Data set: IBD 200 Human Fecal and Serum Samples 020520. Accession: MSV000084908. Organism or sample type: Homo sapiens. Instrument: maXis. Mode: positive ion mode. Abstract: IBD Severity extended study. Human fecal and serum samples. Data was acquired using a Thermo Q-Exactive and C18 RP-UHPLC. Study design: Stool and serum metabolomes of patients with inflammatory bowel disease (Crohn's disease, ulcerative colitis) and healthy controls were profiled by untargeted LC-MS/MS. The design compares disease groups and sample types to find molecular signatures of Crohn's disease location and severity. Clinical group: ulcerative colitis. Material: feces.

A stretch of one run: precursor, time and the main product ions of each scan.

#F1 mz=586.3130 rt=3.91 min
mz <- c(87.0435, 89.0594, 133.0847, 155.0682, 229.1518, 261.1291, 307.1708, 553.0109, 578.3265, 578.8188)
intensity <- c(35, 87, 100, 73, 34, 34, 36, 33, 36, 49)

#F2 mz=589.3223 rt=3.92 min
mz <- c(89.0585, 131.0666, 133.0832, 177.1088, 362.1696, 393.2185, 586.3029, 586.8056, 587.3117, 587.8091)
intensity <- c(14, 6, 13, 8, 17, 14, 100, 44, 20, 6)

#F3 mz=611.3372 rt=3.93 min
mz <- c(89.0591, 133.0850, 177.1098, 283.1732, 287.1473, 371.2209, 375.2058, 608.3131, 608.8222, 609.3167)
intensity <- c(32, 54, 38, 19, 29, 17, 19, 100, 73, 31)

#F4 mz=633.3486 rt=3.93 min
mz <- c(133.0812, 419.2254, 630.3292, 630.8246, 631.3375, 631.8250)
intensity <- c(11, 10, 100, 31, 25, 10)

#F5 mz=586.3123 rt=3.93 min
mz <- c(87.0421, 89.0578, 90.0607, 133.0849, 177.1102, 261.1249, 393.2077, 437.2323, 494.8627, 558.0201)
intensity <- c(63, 59, 53, 100, 66, 50, 82, 49, 45, 52)

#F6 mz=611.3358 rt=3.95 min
mz <- c(89.0577, 133.0826, 177.1095, 303.1699, 349.1805, 375.1914, 608.3155, 608.8175, 609.3181, 609.8165)
intensity <- c(18, 29, 13, 8, 11, 7, 100, 66, 39, 13)

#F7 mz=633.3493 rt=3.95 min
mz <- c(133.0834, 177.1079, 239.1520, 283.1773, 284.1818, 375.1919, 622.0368, 630.3287, 630.8378, 631.3331)
intensity <- c(52, 17, 14, 14, 17, 17, 13, 100, 42, 22)

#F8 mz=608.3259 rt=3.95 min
mz <- c(86.0888, 87.0438, 89.0580, 113.0570, 133.0844, 199.0921, 217.1027, 243.1142, 283.1771, 505.6890)
intensity <- c(24, 28, 67, 26, 100, 35, 23, 33, 25, 27)

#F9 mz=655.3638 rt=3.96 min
mz <- c(422.9044, 644.8579, 652.3400, 652.8420, 653.3450, 653.8265)
intensity <- c(13, 22, 100, 79, 27, 17)

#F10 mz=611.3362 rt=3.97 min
mz <- c(87.0425, 89.0581, 133.0841, 177.1106, 199.0919, 283.1716, 327.1983, 608.3170, 608.8163, 609.3105)
intensity <- c(15, 73, 78, 39, 16, 18, 18, 100, 72, 20)

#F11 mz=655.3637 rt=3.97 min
mz <- c(87.0425, 89.0610, 133.0801, 229.1533, 305.1542, 641.3079, 652.3376, 652.8492, 653.3522)
intensity <- c(12, 16, 14, 28, 15, 14, 100, 63, 24)

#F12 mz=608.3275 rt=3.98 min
mz <- c(87.0425, 89.0587, 111.0415, 133.0838, 134.0879, 177.1107, 199.0959, 239.1455, 287.1455, 331.1679)
intensity <- c(19, 100, 32, 95, 18, 39, 17, 29, 24, 23)

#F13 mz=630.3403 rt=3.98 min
mz <- c(89.0565, 133.0838, 155.0696, 175.0980, 177.1094, 199.0871, 317.2228, 437.2325, 485.4174, 622.8582)
intensity <- c(100, 77, 64, 46, 89, 44, 44, 46, 44, 55)

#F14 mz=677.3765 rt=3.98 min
mz <- c(393.1915, 437.2409, 666.3680, 674.3586, 674.8520, 675.3531, 675.8594)
intensity <- c(26, 25, 23, 100, 79, 40, 44)

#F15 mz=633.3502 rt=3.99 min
mz <- c(87.0431, 89.0587, 133.0846, 177.1093, 287.1490, 331.1766, 630.3251, 630.8304, 631.3299, 631.8334)
intensity <- c(12, 24, 46, 17, 13, 9, 100, 56, 31, 19)

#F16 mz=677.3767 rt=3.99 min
mz <- c(89.0592, 133.0852, 177.1109, 228.1245, 622.0340, 668.3964, 674.3520, 674.8603, 675.3586)
intensity <- c(26, 47, 24, 16, 21, 17, 100, 71, 18)

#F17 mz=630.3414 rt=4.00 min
mz <- c(89.0593, 133.0828, 157.0829, 177.1094, 199.0914, 239.1434, 331.1728, 419.2333, 527.6353, 630.3322)
intensity <- c(29, 60, 11, 28, 21, 20, 12, 12, 13, 100)

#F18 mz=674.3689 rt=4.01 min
mz <- c(99.0413, 133.0827, 155.0746, 177.1087, 259.1478, 261.1264, 287.1443, 327.1996, 561.7758, 590.1726)
intensity <- c(44, 100, 46, 36, 32, 37, 46, 44, 32, 32)

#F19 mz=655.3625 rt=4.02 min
mz <- c(89.0585, 133.0848, 177.1097, 243.1161, 261.1285, 644.3575, 652.3456, 652.8433, 653.3435, 653.8549)
intensity <- c(22, 32, 17, 7, 7, 7, 100, 58, 23, 14)

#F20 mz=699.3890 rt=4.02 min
mz <- c(87.0437, 89.0601, 133.0831, 177.1114, 217.0979, 309.1828, 644.0098, 696.3701, 696.8710, 697.3680)
intensity <- c(21, 21, 28, 21, 21, 22, 48, 93, 85, 100)

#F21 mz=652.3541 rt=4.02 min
mz <- c(89.0588, 133.0839, 177.1111, 217.1043, 244.1237, 331.1756, 375.1968, 528.6627, 637.7559, 648.8636)
intensity <- c(78, 100, 34, 25, 18, 26, 20, 17, 17, 20)

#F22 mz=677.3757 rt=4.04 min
mz <- c(89.0581, 133.0837, 177.1110, 283.1438, 327.2004, 331.1731, 393.2019, 674.3552, 674.8577, 675.3607)
intensity <- c(31, 62, 32, 8, 9, 8, 9, 100, 92, 29)

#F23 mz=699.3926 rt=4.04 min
mz <- c(89.0573, 133.0834, 177.1066, 195.1200, 239.1419, 644.0123, 696.3733, 696.8694, 697.3627, 697.8740)
intensity <- c(48, 100, 63, 27, 27, 69, 97, 43, 39, 29)

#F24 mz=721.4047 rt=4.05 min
mz <- c(133.0855, 177.1110, 419.2390, 714.6436, 718.3807, 718.8913, 719.3807)
intensity <- c(80, 42, 26, 28, 100, 48, 28)

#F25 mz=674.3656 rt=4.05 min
mz <- c(89.0590, 133.0838, 177.1101, 230.1080, 283.1747, 327.1979, 329.1513, 331.1701, 393.1983, 481.2547)
intensity <- c(35, 100, 30, 18, 17, 17, 18, 18, 17, 26)

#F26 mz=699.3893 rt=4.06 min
mz <- c(89.0573, 133.0849, 177.1097, 243.1202, 622.0262, 644.0101, 696.3671, 696.8709, 697.3648, 697.8762)
intensity <- c(19, 36, 10, 11, 11, 15, 100, 70, 35, 13)

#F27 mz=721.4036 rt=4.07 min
mz <- c(87.0434, 133.0840, 177.1086, 327.2057, 349.1936, 371.2253, 375.1934, 415.2514, 718.3829, 719.3697)
intensity <- c(22, 100, 42, 33, 23, 34, 28, 26, 63, 24)

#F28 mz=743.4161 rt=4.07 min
mz <- c(133.0826, 177.1092, 296.1617, 305.1533, 622.0283, 644.0145, 740.4047, 740.9040, 741.3974, 743.4056)
intensity <- c(10, 17, 4, 5, 9, 9, 9, 12, 12, 100)

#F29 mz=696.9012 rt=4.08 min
mz <- c(89.0588, 133.0823, 177.1096, 287.1423, 288.9171, 327.2024, 331.1738, 419.2287, 481.2636, 622.0309)
intensity <- c(43, 100, 27, 19, 20, 16, 26, 23, 17, 16)

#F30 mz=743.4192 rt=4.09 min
mz <- c(89.0586, 133.0822, 177.1094, 243.1228, 317.1237, 598.8505, 622.0276, 740.4009, 740.9075, 741.3887)
intensity <- c(50, 93, 50, 36, 33, 34, 41, 100, 65, 37)

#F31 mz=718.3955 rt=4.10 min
mz <- c(89.0575, 133.0829, 177.1080, 287.1504, 305.1514, 393.2073, 551.3057, 591.3355, 710.3982, 718.3885)
intensity <- c(66, 91, 47, 30, 31, 30, 23, 23, 42, 100)

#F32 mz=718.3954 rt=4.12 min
mz <- c(89.0580, 133.0836, 177.1100, 289.1620, 305.1579, 327.1984, 415.2595, 464.2683, 622.0300, 718.3889)
intensity <- c(47, 100, 43, 14, 16, 27, 15, 15, 16, 42)

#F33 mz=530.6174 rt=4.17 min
mz <- c(133.0845, 240.9774, 257.1095, 302.1469, 481.2651, 498.4913, 510.2918, 511.2856, 528.3063, 530.6100)
intensity <- c(31, 21, 46, 83, 24, 21, 44, 25, 30, 100)

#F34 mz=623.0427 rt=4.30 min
mz <- c(289.9403, 393.9692, 413.9755, 415.9692, 455.9856, 475.9901, 477.9887, 540.0051, 541.0085, 558.0178)
intensity <- c(7, 19, 11, 13, 19, 12, 25, 100, 16, 26)

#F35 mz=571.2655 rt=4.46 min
mz <- c(130.0634, 287.1006, 299.1022, 317.1105, 318.1171, 340.0977, 412.3140, 430.3274, 430.9747, 510.2820)
intensity <- c(25, 9, 16, 100, 24, 6, 8, 8, 6, 18)

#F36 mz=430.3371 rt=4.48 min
mz <- c(100.0740, 110.0586, 114.0920, 128.0693, 140.1047, 159.1130, 161.1299, 255.2054, 398.1371, 412.3098)
intensity <- c(16, 15, 25, 100, 19, 11, 25, 20, 12, 11)

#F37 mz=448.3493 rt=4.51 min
mz <- c(128.0690, 161.1301, 255.2094, 273.2224, 430.3305, 431.3366, 432.3348)
intensity <- c(27, 5, 4, 5, 100, 32, 5)

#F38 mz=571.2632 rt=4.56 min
mz <- c(130.0634, 299.1029, 305.1129, 317.1109, 318.1140, 353.1762, 412.3199, 430.3297, 510.2881, 511.2899)
intensity <- c(21, 18, 6, 100, 24, 11, 16, 7, 14, 9)

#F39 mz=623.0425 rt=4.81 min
mz <- c(331.9520, 393.9698, 413.9726, 415.9709, 455.9865, 475.9930, 477.9880, 540.0059, 541.0083, 558.0164)
intensity <- c(10, 16, 8, 15, 14, 14, 37, 100, 12, 40)

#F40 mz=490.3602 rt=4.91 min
mz <- c(161.1299, 255.2088, 273.2187, 274.2239, 383.2920, 384.2963, 412.3191, 430.3287, 431.3353, 472.3413)
intensity <- c(44, 49, 92, 22, 45, 19, 45, 100, 48, 21)

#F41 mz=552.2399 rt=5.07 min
mz <- c(395.2225, 396.2255, 413.2353, 414.2420, 431.2435, 447.2383, 493.1941, 494.1977, 511.1996, 512.1992)
intensity <- c(36, 15, 100, 26, 26, 12, 40, 17, 46, 19)

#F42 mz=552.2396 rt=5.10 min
mz <- c(395.2233, 411.2113, 413.2363, 414.2405, 431.2434, 432.2478, 493.1915, 494.1934, 511.2029, 512.2021)
intensity <- c(65, 14, 100, 22, 41, 14, 88, 28, 84, 19)

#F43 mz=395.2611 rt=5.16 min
mz <- c(228.5211, 259.5630)
intensity <- c(100, 95)

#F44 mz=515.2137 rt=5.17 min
mz <- c(142.9368, 144.9341, 395.2542, 396.2593, 397.2595, 417.2354, 435.2444)
intensity <- c(45, 3, 100, 22, 6, 9, 14)

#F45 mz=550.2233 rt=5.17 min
mz <- c(411.2169, 429.2339, 447.2417, 448.2450, 509.1872, 510.1873, 527.1977, 528.2031, 545.2130, 546.2125)
intensity <- c(14, 30, 76, 28, 42, 9, 100, 32, 31, 15)

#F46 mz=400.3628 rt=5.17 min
mz <- c(98.0957, 398.3419)
intensity <- c(41, 100)

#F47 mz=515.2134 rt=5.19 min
mz <- c(142.9365, 162.1124, 395.2542, 396.2557, 417.2431, 435.2498)
intensity <- c(73, 6, 100, 24, 9, 14)

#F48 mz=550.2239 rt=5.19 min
mz <- c(411.2183, 429.2330, 447.2416, 448.2433, 509.1874, 510.1891, 527.1957, 528.2009, 529.1884, 545.2104)
intensity <- c(29, 22, 100, 16, 41, 11, 82, 28, 13, 31)

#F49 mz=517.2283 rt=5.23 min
mz <- c(142.9362, 144.9351, 327.1567, 395.2544, 396.2634, 419.2513, 437.2575)
intensity <- c(100, 5, 3, 16, 8, 5, 4)

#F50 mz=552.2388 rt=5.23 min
mz <- c(395.2237, 413.2373, 414.2390, 431.2444, 447.2437, 493.1925, 511.2027, 527.1992, 529.2115, 530.2149)
intensity <- c(62, 100, 25, 36, 26, 67, 70, 45, 69, 25)

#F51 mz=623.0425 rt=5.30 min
mz <- c(351.9582, 393.9687, 413.9760, 415.9685, 455.9863, 475.9923, 477.9885, 540.0063, 541.0045, 558.0140)
intensity <- c(10, 11, 13, 15, 17, 23, 39, 100, 13, 31)

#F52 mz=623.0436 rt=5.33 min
mz <- c(353.9540, 393.9687, 413.9784, 415.9745, 455.9865, 475.9907, 477.9879, 540.0063, 541.0067, 558.0162)
intensity <- c(5, 15, 7, 9, 13, 13, 31, 100, 10, 26)

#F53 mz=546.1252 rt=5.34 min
mz <- c(331.0684, 337.2597, 359.0685, 467.0834, 490.2909, 492.0801, 510.0929, 511.0972, 528.1039, 529.1030)
intensity <- c(11, 14, 7, 10, 11, 33, 100, 35, 78, 21)

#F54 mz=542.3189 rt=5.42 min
mz <- c(162.1122, 227.1417, 335.2368, 353.2470, 464.0896, 488.2762, 492.0842, 510.0931, 511.0957, 528.1035)
intensity <- c(17, 9, 23, 21, 12, 10, 28, 100, 16, 52)

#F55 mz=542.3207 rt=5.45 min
mz <- c(164.9168, 331.0682, 335.2363, 353.2459, 357.2725, 436.0880, 488.2797, 492.0791, 510.0912, 528.1068)
intensity <- c(9, 12, 13, 15, 9, 10, 15, 43, 100, 75)

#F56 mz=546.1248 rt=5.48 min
mz <- c(309.2553, 349.0826, 357.2748, 492.0852, 493.0985, 510.0934, 511.0983, 512.1091, 528.1032, 529.1027)
intensity <- c(6, 5, 5, 21, 8, 100, 40, 5, 62, 22)

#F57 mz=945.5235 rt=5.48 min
mz <- c(339.2727, 357.2180, 357.2768, 358.2796, 375.2884, 376.2896, 397.2712, 830.1132)
intensity <- c(4, 4, 100, 35, 16, 4, 4, 3)

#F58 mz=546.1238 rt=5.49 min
mz <- c(449.0778, 467.0864, 492.0828, 493.0938, 510.0941, 511.0965, 512.0939, 528.1012, 529.1069, 530.1096)
intensity <- c(6, 5, 23, 8, 100, 14, 5, 73, 22, 6)

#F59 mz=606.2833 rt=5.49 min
mz <- c(215.1779, 309.2550, 310.2589, 337.2517, 355.2617, 356.2648, 413.2350, 508.3037, 526.3137, 529.2142)
intensity <- c(20, 82, 29, 54, 100, 21, 20, 34, 40, 22)

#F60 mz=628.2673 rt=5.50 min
mz <- c(512.2758, 530.2334, 530.2883, 531.2877, 532.2990, 548.2803, 551.1942, 573.1745, 591.1873)
intensity <- c(6, 4, 100, 39, 14, 5, 5, 4, 7)

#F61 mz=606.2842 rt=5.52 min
mz <- c(215.1782, 309.2569, 310.2578, 337.2506, 355.2643, 356.2673, 511.2055, 526.3179, 527.3206, 529.2059)
intensity <- c(13, 100, 23, 26, 58, 14, 15, 26, 18, 24)

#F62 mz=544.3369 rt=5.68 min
mz <- c(199.1463, 213.1621, 227.1420, 236.0898, 319.2375, 337.2483, 490.2948, 491.2969, 510.0947, 528.1041)
intensity <- c(25, 20, 26, 25, 23, 62, 100, 28, 45, 35)

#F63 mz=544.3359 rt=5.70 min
mz <- c(199.1451, 213.1606, 218.0794, 227.1404, 236.0894, 319.2405, 337.2523, 338.2541, 490.2959, 491.2967)
intensity <- c(24, 17, 18, 36, 41, 48, 86, 24, 100, 37)

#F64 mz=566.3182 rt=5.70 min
mz <- c(530.2808, 531.2855, 548.2991, 549.3003, 564.2894)
intensity <- c(23, 16, 100, 46, 19)

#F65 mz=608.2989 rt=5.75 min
mz <- c(147.1147, 215.1781, 236.0885, 250.1074, 295.2412, 337.2538, 339.2680, 340.2739, 492.3078, 493.3112)
intensity <- c(10, 7, 17, 7, 7, 7, 29, 14, 100, 29)

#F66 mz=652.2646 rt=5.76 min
mz <- c(142.9379, 532.3021, 533.3047, 534.3005, 536.2737, 554.2900, 555.2905, 572.2990, 573.3001, 613.3152)
intensity <- c(19, 100, 43, 6, 14, 38, 10, 25, 20, 6)

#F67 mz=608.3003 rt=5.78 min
mz <- c(147.1142, 201.1622, 215.1777, 229.1579, 236.0903, 321.2550, 339.2654, 340.2736, 492.3094, 493.3130)
intensity <- c(7, 9, 9, 8, 16, 22, 34, 9, 100, 43)

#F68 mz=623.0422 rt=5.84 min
mz <- c(331.9509, 393.9662, 413.9773, 415.9695, 455.9883, 475.9916, 477.9896, 540.0056, 541.0106, 558.0157)
intensity <- c(6, 15, 11, 11, 15, 12, 35, 100, 11, 31)

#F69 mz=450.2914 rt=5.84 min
mz <- c(232.1308, 233.1330, 250.1414, 251.1453)
intensity <- c(77, 13, 100, 20)

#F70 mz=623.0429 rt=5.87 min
mz <- c(331.9512, 393.9676, 413.9750, 415.9723, 455.9889, 475.9921, 477.9868, 540.0052, 541.0092, 558.0177)
intensity <- c(9, 16, 7, 14, 16, 20, 33, 100, 12, 38)

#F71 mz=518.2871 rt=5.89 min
mz <- c(395.2240, 413.2352, 414.2360, 431.2456, 432.2506, 449.2560, 450.2628, 467.2691, 468.2715, 495.2534)
intensity <- c(15, 82, 11, 86, 25, 100, 36, 48, 14, 14)

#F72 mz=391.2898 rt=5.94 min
mz <- c(145.0997, 147.1151, 149.1307, 159.1147, 199.1461, 201.1616, 215.1773, 309.2561, 310.2599, 355.2615)
intensity <- c(100, 28, 34, 24, 39, 30, 26, 95, 25, 39)

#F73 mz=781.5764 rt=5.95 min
mz <- c(309.2556, 310.2611, 337.2523, 355.2610, 356.2641, 373.2726, 374.2747, 375.2796, 391.2834, 392.2875)
intensity <- c(25, 5, 11, 60, 13, 100, 24, 4, 45, 12)

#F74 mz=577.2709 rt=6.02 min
mz <- c(397.2425, 415.2494, 416.2539, 433.2606, 434.2661, 495.2116, 496.2096, 513.2176, 514.2211, 531.2241)
intensity <- c(26, 53, 21, 24, 12, 76, 31, 100, 30, 13)

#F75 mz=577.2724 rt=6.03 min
mz <- c(397.2411, 398.2435, 415.2525, 416.2564, 433.2603, 495.2083, 496.2113, 513.2181, 514.2230, 515.2126)
intensity <- c(40, 10, 59, 16, 27, 98, 32, 100, 26, 9)

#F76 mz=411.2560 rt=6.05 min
mz <- c(133.0982, 301.0689, 411.2505)
intensity <- c(3, 3, 100)

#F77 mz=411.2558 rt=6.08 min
mz <- c(119.0824, 130.9993, 253.1422, 288.8148, 290.9173, 411.2506)
intensity <- c(18, 5, 5, 6, 8, 100)

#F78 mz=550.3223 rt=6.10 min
mz <- c(514.2912, 532.3016, 533.3053, 534.3057, 548.3032)
intensity <- c(8, 100, 38, 8, 7)

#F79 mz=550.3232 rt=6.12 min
mz <- c(229.1524, 492.3128, 511.0837, 514.2872, 516.2914, 532.3027, 533.3062, 534.3044)
intensity <- c(3, 4, 4, 9, 3, 100, 38, 10)

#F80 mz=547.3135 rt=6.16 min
mz <- c(489.0130, 489.8089, 492.3048, 510.0904, 527.3138, 528.1041, 532.3023)
intensity <- c(11, 12, 16, 13, 14, 34, 100)

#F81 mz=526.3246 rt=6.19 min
mz <- c(145.0984, 147.1152, 149.1307, 199.1463, 201.1617, 309.2561, 310.2589, 337.2507, 355.2626, 492.3092)
intensity <- c(30, 17, 26, 15, 17, 100, 29, 25, 38, 17)

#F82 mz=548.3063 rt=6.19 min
mz <- c(176.0292, 356.3197, 492.0771, 512.2708, 513.2858, 528.1058, 530.2909, 531.2852, 532.3008, 533.3305)
intensity <- c(16, 14, 15, 31, 24, 18, 66, 23, 100, 15)

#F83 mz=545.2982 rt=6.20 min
mz <- c(215.1796, 263.1714, 492.0834, 510.0926, 528.0984, 530.2906, 532.3064)
intensity <- c(30, 25, 59, 44, 57, 100, 54)

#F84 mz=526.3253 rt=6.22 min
mz <- c(145.0996, 147.1144, 149.1299, 201.1639, 215.1771, 236.0902, 309.2558, 337.2477, 355.2615, 492.3153)
intensity <- c(41, 23, 20, 22, 21, 24, 100, 23, 47, 28)

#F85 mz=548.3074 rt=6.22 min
mz <- c(510.0987, 511.1028, 528.1088, 530.2811, 532.3032)
intensity <- c(44, 46, 30, 48, 100)

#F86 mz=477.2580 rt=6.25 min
mz <- c(395.2253, 413.2372, 414.2453, 415.2797, 431.2443, 432.2511, 437.2600, 449.2556, 450.2589, 467.2708)
intensity <- c(18, 49, 19, 15, 100, 37, 13, 93, 34, 30)

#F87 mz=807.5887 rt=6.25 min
mz <- c(357.2771, 415.2801, 416.2837, 417.2845, 433.2902, 434.2954, 608.9242)
intensity <- c(6, 100, 27, 4, 14, 4, 3)

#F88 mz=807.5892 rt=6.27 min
mz <- c(357.2767, 415.2803, 416.2828, 417.2866, 433.2910, 434.2945)
intensity <- c(7, 100, 30, 3, 15, 3)

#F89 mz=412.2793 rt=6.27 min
mz <- c(72.9746, 95.0817, 147.1169, 181.1211, 263.1922, 275.2002, 357.2772, 358.2835, 374.0752, 397.3079)
intensity <- c(7, 4, 6, 6, 7, 7, 100, 20, 6, 12)

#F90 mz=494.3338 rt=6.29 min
mz <- c(109.0993, 135.1149, 136.0363, 149.1303, 154.0481, 177.1278, 236.0867, 323.2703, 341.2828, 494.3266)
intensity <- c(16, 26, 29, 18, 15, 15, 18, 14, 19, 100)

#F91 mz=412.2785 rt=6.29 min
mz <- c(95.0839, 147.1156, 149.1287, 221.1491, 255.2062, 357.2769, 358.2789, 374.0772, 393.0864, 397.3081)
intensity <- c(18, 21, 17, 19, 17, 100, 35, 17, 19, 100)

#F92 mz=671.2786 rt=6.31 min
mz <- c(516.3039, 550.2836, 630.2382, 631.2567, 632.2325, 648.2507, 649.2503, 650.2676, 656.3227, 666.2607)
intensity <- c(4, 5, 24, 7, 8, 100, 38, 7, 4, 11)

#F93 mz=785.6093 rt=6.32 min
mz <- c(235.1682, 338.2545, 339.2649, 355.2589, 356.2595, 357.2779, 358.2803, 359.2905, 373.2719, 375.2846)
intensity <- c(3, 5, 7, 14, 4, 100, 24, 6, 12, 5)

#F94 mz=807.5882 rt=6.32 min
mz <- c(413.2646, 414.2670, 415.2773, 416.2780, 433.2920)
intensity <- c(100, 26, 37, 7, 4)

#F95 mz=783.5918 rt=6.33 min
mz <- c(275.2025, 321.2595, 337.2556, 339.2615, 355.2613, 356.2641, 357.2785, 358.2782, 373.2721, 374.2803)
intensity <- c(6, 4, 12, 10, 42, 20, 100, 28, 38, 9)

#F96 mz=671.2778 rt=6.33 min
mz <- c(84.9579, 568.3036, 630.2382, 631.2286, 631.2704, 632.2408, 648.2516, 649.2578, 650.2463, 666.2683)
intensity <- c(7, 6, 33, 6, 9, 13, 100, 36, 8, 8)

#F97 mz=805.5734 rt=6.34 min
mz <- c(226.9482, 357.2753, 413.2677, 414.2653, 415.2821, 416.2829, 417.3012, 638.4820, 702.8854)
intensity <- c(4, 6, 100, 30, 32, 6, 4, 5, 4)

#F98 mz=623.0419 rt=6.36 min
mz <- c(351.9576, 393.9687, 413.9767, 415.9739, 455.9832, 457.9833, 475.9909, 477.9879, 540.0049, 558.0146)
intensity <- c(8, 15, 9, 9, 17, 8, 14, 36, 100, 27)

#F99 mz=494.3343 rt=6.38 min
mz <- c(107.0837, 119.0833, 135.1146, 136.0375, 147.1128, 154.0490, 163.1098, 177.1259, 324.2735, 341.2803)
intensity <- c(53, 37, 100, 69, 50, 77, 53, 56, 61, 70)

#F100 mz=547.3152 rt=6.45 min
mz <- c(339.2654, 492.3087, 493.3122, 494.3170, 520.2893, 520.7891, 529.2907, 529.7963, 532.3011, 538.2953)
intensity <- c(18, 100, 37, 13, 37, 27, 19, 23, 39, 11)
